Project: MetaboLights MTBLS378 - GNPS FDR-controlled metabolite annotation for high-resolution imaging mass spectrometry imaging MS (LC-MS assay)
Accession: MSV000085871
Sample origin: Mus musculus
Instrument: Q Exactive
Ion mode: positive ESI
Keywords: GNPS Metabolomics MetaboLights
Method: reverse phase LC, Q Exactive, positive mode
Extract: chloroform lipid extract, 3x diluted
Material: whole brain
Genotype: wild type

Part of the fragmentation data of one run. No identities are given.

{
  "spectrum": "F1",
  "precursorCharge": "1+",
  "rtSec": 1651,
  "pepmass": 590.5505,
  "mass_to_charge": [60.082, 116.051, 429.363, 590.554],
  "y": [100, 3, 3, 12]
}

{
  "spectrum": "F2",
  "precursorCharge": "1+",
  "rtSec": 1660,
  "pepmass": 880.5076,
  "mass_to_charge": [71.058, 71.063, 124.938, 142.948, 184.074, 465.236, 509.203, 723.875, 793.471, 880.507],
  "y": [9, 32, 21, 16, 6, 51, 68, 6, 22, 100]
}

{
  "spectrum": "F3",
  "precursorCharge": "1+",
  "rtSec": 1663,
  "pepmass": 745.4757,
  "mass_to_charge": [124.938, 142.949, 184.074, 253.981, 452.257, 463.220, 511.790, 560.590, 723.958, 745.475],
  "y": [27, 18, 10, 6, 5, 100, 6, 5, 8, 86]
}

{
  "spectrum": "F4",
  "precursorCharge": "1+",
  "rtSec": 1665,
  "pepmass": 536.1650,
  "mass_to_charge": [91.058, 149.045, 167.056, 281.051, 299.061, 344.976, 359.031, 503.103, 519.139, 536.166],
  "y": [8, 12, 35, 13, 92, 13, 10, 12, 44, 100]
}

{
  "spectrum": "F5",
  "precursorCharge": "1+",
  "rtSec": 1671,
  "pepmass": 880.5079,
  "mass_to_charge": [124.938, 142.949, 184.074, 465.235, 509.205, 695.500, 705.703, 790.599, 793.476, 880.507],
  "y": [27, 16, 5, 50, 62, 9, 3, 3, 20, 100]
}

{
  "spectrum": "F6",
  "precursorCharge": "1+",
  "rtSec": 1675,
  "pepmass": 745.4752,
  "mass_to_charge": [124.938, 131.938, 142.948, 184.074, 208.834, 274.235, 463.219, 630.547, 720.055, 745.474],
  "y": [38, 4, 16, 8, 4, 6, 100, 5, 5, 98]
}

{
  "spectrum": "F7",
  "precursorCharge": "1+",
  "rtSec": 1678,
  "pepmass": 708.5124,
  "mass_to_charge": [72.059, 184.074, 439.203, 458.842, 495.266, 551.328, 663.452, 694.583, 702.087, 708.510],
  "y": [26, 31, 32, 7, 83, 13, 29, 7, 8, 100]
}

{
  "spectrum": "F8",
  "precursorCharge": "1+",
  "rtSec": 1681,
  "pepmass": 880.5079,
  "mass_to_charge": [124.938, 142.948, 184.075, 318.721, 465.235, 509.205, 689.064, 695.499, 793.472, 880.503],
  "y": [29, 18, 10, 2, 57, 52, 3, 10, 25, 100]
}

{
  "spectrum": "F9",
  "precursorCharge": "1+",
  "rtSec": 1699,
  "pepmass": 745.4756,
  "mass_to_charge": [124.938, 142.948, 184.073, 185.076, 210.934, 463.220, 519.079, 716.802, 724.024, 745.473],
  "y": [32, 20, 49, 5, 5, 100, 5, 5, 7, 99]
}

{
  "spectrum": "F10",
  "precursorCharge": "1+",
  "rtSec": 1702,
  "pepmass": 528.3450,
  "mass_to_charge": [71.103, 78.971, 88.966, 137.886, 175.024, 309.856, 393.913, 528.341],
  "y": [11, 6, 6, 7, 7, 7, 9, 100]
}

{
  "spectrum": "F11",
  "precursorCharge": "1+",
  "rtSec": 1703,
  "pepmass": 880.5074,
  "mass_to_charge": [86.097, 95.086, 124.938, 142.948, 184.074, 465.236, 509.203, 695.508, 793.480, 880.506],
  "y": [4, 3, 25, 16, 26, 58, 53, 12, 25, 100]
}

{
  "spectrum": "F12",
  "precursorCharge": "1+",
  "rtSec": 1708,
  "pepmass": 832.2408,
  "mass_to_charge": [86.097, 91.058, 184.073, 239.096, 285.009, 299.063, 463.220, 647.597, 745.466, 832.233],
  "y": [17, 6, 100, 5, 7, 13, 20, 18, 6, 16]
}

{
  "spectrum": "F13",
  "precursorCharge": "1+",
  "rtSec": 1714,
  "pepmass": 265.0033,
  "mass_to_charge": [62.023, 71.011, 86.040, 256.003, 265.004],
  "y": [4, 4, 5, 100, 55]
}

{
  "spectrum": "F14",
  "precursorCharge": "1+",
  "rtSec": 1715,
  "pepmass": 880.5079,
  "mass_to_charge": [86.097, 124.938, 142.948, 184.073, 465.235, 509.204, 691.536, 695.500, 793.475, 880.505],
  "y": [10, 27, 19, 52, 45, 72, 3, 12, 24, 100]
}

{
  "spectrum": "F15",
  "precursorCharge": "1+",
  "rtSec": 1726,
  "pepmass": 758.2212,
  "mass_to_charge": [73.048, 86.097, 91.058, 125.001, 167.056, 184.073, 299.062, 359.028, 723.884, 758.222],
  "y": [4, 15, 9, 7, 8, 100, 12, 9, 4, 22]
}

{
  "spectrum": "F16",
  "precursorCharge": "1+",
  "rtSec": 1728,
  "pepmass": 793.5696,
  "mass_to_charge": [57.071, 60.082, 69.071, 86.097, 125.000, 184.073, 185.077, 607.553, 608.560, 652.536],
  "y": [3, 4, 2, 19, 7, 100, 5, 2, 10, 2]
}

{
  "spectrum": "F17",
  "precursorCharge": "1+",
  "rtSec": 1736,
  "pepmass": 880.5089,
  "mass_to_charge": [86.097, 124.938, 125.000, 142.948, 184.073, 465.238, 509.203, 695.500, 793.475, 880.505],
  "y": [17, 8, 9, 3, 100, 17, 22, 8, 7, 45]
}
